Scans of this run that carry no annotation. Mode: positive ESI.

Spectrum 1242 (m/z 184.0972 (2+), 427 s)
• 57.0345|5
• 75.0447|12
• 75.6289|2
• 80.0502|2
• 93.0552|2
• 94.0657|6
• 108.0447|10
• 120.0810|2
• 122.0602|11
• 123.0681|2
• 124.0759|2
• 138.0548|5
• 138.0915|4
• 166.0518|10
• 166.0691|12
• 166.0862|45
• 167.0914|15
• 184.0967|100

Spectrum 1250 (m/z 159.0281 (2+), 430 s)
• 68.0503|6
• 69.0538|7
• 70.0661|21
• 77.9368|7
• 78.2525|6
• 85.0294|5
• 85.4583|5
• 97.0289|25
• 97.0657|7
• 113.0717|6
• 113.0796|31
• 114.0551|10
• 114.0668|5
• 115.0698|17
• 121.7807|5
• 131.9084|5
• 141.0741|6
• 159.0280|100

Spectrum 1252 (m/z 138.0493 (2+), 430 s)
• 55.0301|1
• 64.0190|2
• 78.6266|1
• 78.6317|1
• 82.0407|1
• 82.2080|1
• 83.0439|1
• 89.9840|1
• 94.0403|1
• 95.0376|1
• 95.0438|3
• 110.0353|2
• 110.0607|2
• 111.0391|6
• 120.0397|6
• 131.0884|1
• 138.0502|100
• 152.9001|1

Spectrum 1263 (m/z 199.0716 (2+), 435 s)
• 53.0394|1
• 56.0503|4
• 58.9318|1
• 70.0658|4
• 80.0500|3
• 82.8293|1
• 90.0343|4
• 107.8727|1
• 108.0445|6
• 136.0395|13
• 137.0710|1
• 153.1024|3
• 158.0820|1
• 164.0344|25
• 181.0596|1
• 181.0971|1
• 182.0449|100
• 199.0729|4

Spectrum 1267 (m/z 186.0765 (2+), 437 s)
• 53.0395|4
• 55.0552|8
• 67.0549|3
• 75.9508|3
• 77.9344|3
• 82.0660|28
• 94.0657|15
• 96.0451|4
• 109.0530|9
• 114.0667|12
• 122.0603|57
• 128.0709|84
• 138.0551|16
• 140.0709|7
• 140.1076|7
• 150.0549|45
• 168.0654|69
• 186.0739|100

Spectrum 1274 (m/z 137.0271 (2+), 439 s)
• 55.0188|100
• 55.0301|14
• 65.0065|45
• 67.0301|7
• 73.0292|93
• 82.0407|23
• 94.0407|49
• 110.0354|97
• 119.0166|50
• 119.0356|80

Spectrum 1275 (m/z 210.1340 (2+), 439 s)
• 56.0503|2
• 57.0344|1
• 70.0659|3
• 74.0609|2
• 81.6933|1
• 85.4701|1
• 88.0763|9
• 100.0767|1
• 118.0866|3
• 124.0401|1
• 131.8939|1
• 135.0918|1
• 136.0971|1
• 148.0971|5
• 164.0705|1
• 174.1122|2
• 192.1239|6
• 210.1339|100

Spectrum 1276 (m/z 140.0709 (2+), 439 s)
• 58.9319|1
• 68.0503|1
• 74.7529|1
• 77.7663|1
• 77.9690|1
• 78.0381|1
• 81.4304|1
• 81.5445|1
• 85.2929|1
• 85.2988|1
• 89.3474|1
• 93.6160|1
• 93.7460|1
• 96.0450|42
• 103.1912|1
• 122.0605|5
• 131.5186|1
• 140.0707|100

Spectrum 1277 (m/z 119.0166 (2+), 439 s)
• 55.0188|100
• 77.9123|1
• 85.1607|1
• 119.0165|17

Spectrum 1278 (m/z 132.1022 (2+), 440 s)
• 58.0663|6
• 59.0740|3
• 69.0709|3
• 72.1812|2
• 78.5898|2
• 78.6022|2
• 78.6207|2
• 78.6431|2
• 82.1490|2
• 86.0008|2
• 86.0610|6
• 86.0972|100
• 89.9645|2
• 96.2147|2
• 114.0556|2
• 121.7757|2
• 132.1023|26
• 152.7236|2

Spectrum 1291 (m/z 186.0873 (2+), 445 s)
• 80.0503|6
• 82.0659|7
• 87.0559|5
• 94.0657|8
• 96.0450|5
• 109.0527|21
• 110.0605|6
• 120.0450|3
• 122.0604|100
• 124.0398|4
• 125.0474|8
• 128.0710|15
• 138.0551|35
• 140.0822|3
• 150.0551|25
• 158.0929|3
• 168.0654|47
• 186.0909|31

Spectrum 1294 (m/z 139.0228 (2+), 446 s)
• 55.0187|21
• 56.9657|2
• 67.0021|11
• 70.6905|2
• 72.7514|2
• 72.7560|2
• 73.0292|21
• 75.0332|2
• 77.9362|2
• 79.0548|4
• 79.2381|2
• 81.0453|17
• 92.1108|100
• 93.0704|2
• 121.0119|11
• 122.0714|12
• 139.0224|2
• 154.1937|2

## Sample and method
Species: Homo sapiens
Mass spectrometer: Thermo Q Exactive HF hybrid Orbitrap
Study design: Global polar stool metabolomics in children at high risk of peanut allergy, comparing those who developed peanut allergy with those who stayed tolerant. Stool was sampled in infancy and again in mid-childhood from the same children.
Clinical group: not peanut allergic (tolerant)
Material: feces
Run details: allergic infant: Tolerant 8 yrs; chromatography: HILIC; SeQuant ZIC-pHILIC (150 x 2.1 mm,5um)
Study: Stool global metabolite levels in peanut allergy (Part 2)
